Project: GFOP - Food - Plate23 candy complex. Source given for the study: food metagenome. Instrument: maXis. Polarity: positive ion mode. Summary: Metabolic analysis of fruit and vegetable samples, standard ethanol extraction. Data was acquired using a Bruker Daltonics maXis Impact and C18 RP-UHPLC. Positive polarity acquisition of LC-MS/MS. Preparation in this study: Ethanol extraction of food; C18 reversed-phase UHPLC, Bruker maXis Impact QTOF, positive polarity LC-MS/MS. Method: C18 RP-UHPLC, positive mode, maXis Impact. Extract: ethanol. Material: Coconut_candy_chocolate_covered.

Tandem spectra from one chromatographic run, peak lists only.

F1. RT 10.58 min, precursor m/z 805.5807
805.581: 1.00, 525.341: 0.23, 526.344: 0.07, 184.072: 0.05, 527.345: 0.02, 623.499: 0.01

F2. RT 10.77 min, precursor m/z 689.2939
521.381: 1.00, 522.386: 0.37, 383.317: 0.10, 190.904: 0.10, 299.218: 0.08, 355.289: 0.08, 377.269: 0.07, 547.470: 0.06, 686.448: 0.05, 523.380: 0.04

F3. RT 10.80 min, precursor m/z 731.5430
731.546: 1.00, 451.301: 0.33, 452.303: 0.09, 507.400: 0.04, 605.558: 0.03, 575.499: 0.02, 606.547: 0.02, 727.992: 0.02, 184.066: 0.02

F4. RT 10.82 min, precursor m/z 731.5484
731.545: 1.00, 451.304: 0.40, 452.305: 0.12, 605.554: 0.08, 507.409: 0.05, 606.554: 0.04, 728.475: 0.04

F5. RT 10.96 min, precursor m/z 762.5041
762.506: 1.00, 164.007: 0.95, 621.484: 0.79, 599.505: 0.51, 719.465: 0.50, 622.489: 0.41, 120.965: 0.36, 720.468: 0.21, 600.500: 0.16, 184.073: 0.14

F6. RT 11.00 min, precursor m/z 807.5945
807.597: 1.00, 525.341: 0.22, 526.350: 0.04

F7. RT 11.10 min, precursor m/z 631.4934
631.493: 1.00, 629.557: 0.12, 628.763: 0.11, 629.379: 0.10, 629.098: 0.06

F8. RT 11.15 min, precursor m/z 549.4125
549.414: 1.00, 383.316: 0.33, 327.253: 0.18, 127.110: 0.17, 405.298: 0.14, 384.319: 0.10, 355.285: 0.09, 406.301: 0.07, 349.230: 0.05, 328.259: 0.05

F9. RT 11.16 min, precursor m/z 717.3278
549.412: 1.00, 550.415: 0.34, 573.490: 0.14, 383.314: 0.13, 327.254: 0.07, 574.491: 0.07, 551.422: 0.06, 405.297: 0.06, 349.237: 0.03, 384.316: 0.03

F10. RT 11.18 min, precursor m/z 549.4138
549.413: 1.00, 383.316: 0.35, 327.253: 0.17, 127.111: 0.16, 405.301: 0.12, 384.322: 0.08, 183.174: 0.07, 349.236: 0.06, 328.255: 0.05, 411.346: 0.05

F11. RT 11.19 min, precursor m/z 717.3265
549.414: 1.00, 550.416: 0.33, 573.490: 0.14, 383.317: 0.10, 551.421: 0.10, 574.494: 0.09, 405.296: 0.05, 327.256: 0.04, 411.344: 0.04, 384.317: 0.04

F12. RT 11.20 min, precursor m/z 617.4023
549.412: 1.00, 550.414: 0.38, 540.008: 0.32, 558.016: 0.13, 383.317: 0.11, 475.994: 0.10, 551.418: 0.09, 477.990: 0.09, 405.301: 0.09, 327.254: 0.08
